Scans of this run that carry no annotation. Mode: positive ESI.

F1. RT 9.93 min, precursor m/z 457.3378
100.985 10
149.129 8
242.280 7
293.214 9
311.178 7
339.237 7
353.257 5
363.214 6
388.944 7
397.387 7
412.267 10
455.213 7
455.337 6
457.344 100

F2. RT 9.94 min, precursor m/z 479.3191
87.040 8
98.983 75
116.997 7
125.091 5
214.163 5
225.106 5
240.264 6
267.176 6
269.176 9
311.140 6
344.234 6
431.099 7
436.392 10
465.377 10
476.426 13
476.502 11
477.421 9
479.323 100

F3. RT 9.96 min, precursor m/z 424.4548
90.975 5
113.128 4
133.090 3
157.123 4
200.205 6
239.148 3
257.264 4
321.151 3
335.162 3
355.283 2
361.383 4
377.321 10
379.303 3
394.071 2
407.329 2
419.345 3
422.400 5
424.449 100

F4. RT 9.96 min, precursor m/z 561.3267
98.980 5
116.082 6
124.086 12
135.118 6
159.102 5
171.134 5
233.175 6
252.273 7
264.267 25
367.677 5
369.208 5
495.824 5
509.953 8
515.318 19
516.327 6
559.385 100
559.519 36
561.322 66

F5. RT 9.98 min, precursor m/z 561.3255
84.040 3
87.046 4
124.090 3
162.045 4
178.129 4
264.266 3
275.061 3
282.276 6
415.223 4
419.224 3
426.085 4
429.293 4
429.850 3
515.316 10
559.296 5
559.382 100
559.515 5
561.325 62

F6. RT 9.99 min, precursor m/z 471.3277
109.103 6
161.083 5
358.717 9
399.979 5
400.946 4
403.374 6
412.068 4
428.297 8
468.271 5
468.338 4
468.418 5
468.482 5
468.546 10
469.323 8
469.358 4
469.480 6
469.540 8
471.327 100

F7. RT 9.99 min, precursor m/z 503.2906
104.070 33
123.029 34
165.089 39
247.104 22
255.229 30
306.317 19
308.827 20
341.199 22
350.243 21
399.239 40
418.342 34
457.280 100
478.831 35
500.041 23
500.471 28
501.241 23
501.343 77
501.511 94

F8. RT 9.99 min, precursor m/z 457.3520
135.111 81
154.058 65
182.045 62
213.165 73
289.160 65
321.252 65
357.020 100
439.390 96
454.301 88
455.185 92
455.336 65

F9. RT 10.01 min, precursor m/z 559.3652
84.044 35
87.040 100
99.855 30
113.065 41
115.073 31
188.903 30
284.269 32
311.298 69
457.284 47
513.339 49
556.378 38
556.492 51
556.532 36
556.942 41
557.308 36
557.384 88
557.473 57
557.511 40

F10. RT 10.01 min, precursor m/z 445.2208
109.096 20
140.047 13
149.015 22
183.068 15
244.130 27
280.982 16
286.045 15
308.120 14
340.857 16
360.739 17
374.999 19
386.377 17
399.233 12
442.196 14
442.359 40
442.449 21
443.303 100
443.332 98

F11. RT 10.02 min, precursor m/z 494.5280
98.984 100
99.115 16
106.070 20
173.017 12
234.212 15
242.225 16
270.277 13
309.275 16
335.362 19
358.087 18
435.362 12
445.467 13
457.340 13
489.819 15
492.394 19
492.460 36
492.513 16
492.566 17

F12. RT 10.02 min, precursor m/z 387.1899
109.106 25
227.107 23
265.172 15
277.770 22
283.156 17
311.300 15
338.338 14
341.182 33
385.187 13
385.252 100
385.339 15

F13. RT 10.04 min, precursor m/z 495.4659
87.041 9
98.987 28
116.994 12
158.960 14
203.128 10
242.279 9
270.318 9
283.172 15
315.190 8
457.352 12
458.339 11
489.841 13
492.455 13
493.217 9
493.271 14
493.464 14
493.548 14
495.468 100

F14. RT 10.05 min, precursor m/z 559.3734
87.045 8
115.964 4
117.095 4
138.088 5
146.090 3
156.039 4
203.128 5
261.765 3
263.244 3
264.289 5
311.299 7
515.312 18
518.994 3
556.367 8
556.534 8
557.405 4
557.863 3
559.379 100

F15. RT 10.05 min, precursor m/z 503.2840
133.085 6
165.094 5
167.070 6
174.963 6
177.008 5
203.137 6
242.161 5
277.073 6
305.283 5
324.251 5
353.151 5
437.178 5
457.278 14
500.985 5
501.342 12
501.367 12
501.497 11
503.283 100

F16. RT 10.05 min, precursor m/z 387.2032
91.053 27
105.093 23
117.060 36
205.192 26
239.162 22
307.267 15
322.318 23
338.334 25
339.348 14
341.195 85
343.196 14
371.374 22
385.174 17
385.258 100
385.287 49

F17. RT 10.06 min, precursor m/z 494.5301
98.982 27
107.965 8
116.994 8
134.092 7
248.999 11
257.270 10
268.177 12
437.225 7
453.728 8
457.341 11
479.422 8
489.806 11
491.496 8
492.299 9
492.419 8
492.463 30
493.009 8
494.532 100

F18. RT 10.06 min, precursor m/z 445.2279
87.042 17
90.975 10
133.083 13
229.003 12
354.202 11
371.242 13
380.993 13
399.239 66
400.238 11
402.382 11
403.013 10
426.872 11
442.314 25
442.437 11
443.224 11
443.301 58
443.337 100

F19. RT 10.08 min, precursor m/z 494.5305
98.986 5
173.168 5
177.169 4
196.886 6
199.097 4
215.182 7
242.247 11
256.267 8
267.180 5
277.251 5
357.077 5
367.322 6
458.396 5
489.801 7
491.437 5
492.440 8
492.536 6
494.531 100

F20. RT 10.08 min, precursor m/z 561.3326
124.086 5
165.115 5
168.096 5
226.216 5
282.277 5
310.315 7
339.271 5
350.992 5
415.222 5
457.271 5
469.319 7
515.323 14
545.792 8
547.530 5
558.468 18
559.381 91
559.516 12
561.326 100

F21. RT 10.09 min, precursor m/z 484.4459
87.043 100
98.984 98
133.084 37
188.904 50
215.118 42
272.778 67
330.331 28
441.810 28
449.404 34
466.449 27
467.347 25
468.426 47
481.445 80
482.378 41
482.425 37
482.457 62

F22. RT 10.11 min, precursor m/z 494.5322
106.062 6
112.086 6
151.130 8
160.128 9
162.915 7
203.094 6
219.806 7
249.130 6
255.166 9
338.275 6
435.365 16
455.367 8
479.500 7
487.799 6
489.803 11
492.456 17
492.548 12
494.533 100

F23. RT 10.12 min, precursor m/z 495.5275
87.049 31
98.983 58
173.127 34
205.044 31
206.174 29
243.254 35
290.799 33
298.878 35
302.816 30
384.362 34
395.210 27
435.361 46
476.421 30
487.733 40
492.458 39
493.236 100
493.462 95
493.537 37

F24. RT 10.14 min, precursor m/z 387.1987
121.099 4
147.113 2
207.211 2
225.043 3
283.156 5
315.307 2
325.773 3
330.319 3
341.149 3
341.190 9
341.228 2
351.098 3
351.251 2
384.706 3
385.251 17
385.288 7
385.334 2
387.200 100

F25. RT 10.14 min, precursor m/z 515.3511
84.042 17
85.099 8
107.968 10
171.093 8
177.137 8
240.275 9
283.031 7
283.270 8
319.297 7
327.294 9
387.342 10
432.985 10
512.452 8
512.518 14
513.310 7
513.388 9
513.427 14
515.354 100

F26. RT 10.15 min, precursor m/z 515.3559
98.982 7
189.148 4
209.042 3
210.056 5
251.122 3
315.274 4
348.167 4
469.322 5
474.461 4
501.528 4
508.812 3
512.415 4
512.532 3
513.271 4
513.338 12
513.433 11
513.523 5
515.352 100

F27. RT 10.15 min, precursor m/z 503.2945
179.156 51
217.921 33
291.285 35
306.131 37
309.274 37
399.207 48
412.288 40
421.710 65
437.058 37
438.202 33
444.333 35
457.274 52
458.296 35
500.449 33
500.860 41
501.384 64
501.473 40
501.524 100

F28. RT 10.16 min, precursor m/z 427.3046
90.973 9
121.098 6
167.073 8
169.067 8
381.295 5
397.221 6
425.387 5
425.445 5
427.303 100

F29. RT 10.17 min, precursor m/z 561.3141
220.176 6
221.187 5
282.275 11
330.845 4
442.947 4
461.219 7
470.322 6
513.388 6
515.311 10
516.318 5
544.506 5
546.541 4
558.461 7
558.502 5
559.045 5
559.285 4
559.383 100
559.512 20

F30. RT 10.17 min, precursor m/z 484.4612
148.114 39
150.130 39
229.097 63
297.032 60
311.291 33
315.285 49
315.698 40
464.385 65
466.431 47
467.419 33
481.262 30
481.448 58
481.502 28
481.550 89
482.253 100
482.382 56
482.415 42
482.467 86

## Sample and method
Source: Homo sapiens
Mass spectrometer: maXis
Study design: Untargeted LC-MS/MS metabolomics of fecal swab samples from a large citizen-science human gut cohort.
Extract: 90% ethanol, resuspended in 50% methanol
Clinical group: healthy
Material: feces
Data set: AmericanGut3K dataset
Keywords: Fecal
Repository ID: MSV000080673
